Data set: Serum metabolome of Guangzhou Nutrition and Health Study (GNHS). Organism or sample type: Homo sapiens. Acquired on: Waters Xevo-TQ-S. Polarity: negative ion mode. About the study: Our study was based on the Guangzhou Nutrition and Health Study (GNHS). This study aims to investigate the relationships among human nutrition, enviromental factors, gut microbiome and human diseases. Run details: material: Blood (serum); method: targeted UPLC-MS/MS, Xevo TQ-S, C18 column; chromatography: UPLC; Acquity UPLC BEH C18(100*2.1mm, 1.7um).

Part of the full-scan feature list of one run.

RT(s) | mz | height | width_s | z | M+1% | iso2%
265 | 252.000 | 6.5e3 | 2 | - | - | -
265 | 222.000 | 3.3e3 | 2 | - | - | -
266 | 316.000 | 6.6e2 | 1 | - | - | -
268 | 223.900 | 6.0e3 | 1 | - | - | -
270 | 230.900 | 5.8e2 | 1 | - | - | -
271 | 252.000 | 3.8e4 | 3 | - | - | -
272 | 222.000 | 5.7e4 | 3 | - | - | -
275 | 223.900 | 2.6e4 | 4 | - | - | -
280 | 316.000 | 7.4e4 | 3 | - | - | -
282 | 230.900 | 4.3e3 | 1 | - | - | -
282 | 222.000 | 3.6e3 | 3 | - | - | -
284 | 252.000 | 1.9e4 | 2 | - | - | -
285 | 316.000 | 2.4e3 | 4 | - | - | -
286 | 223.900 | 2.2e4 | 1 | - | - | -
288 | 222.000 | 1.3e4 | 1 | - | - | -
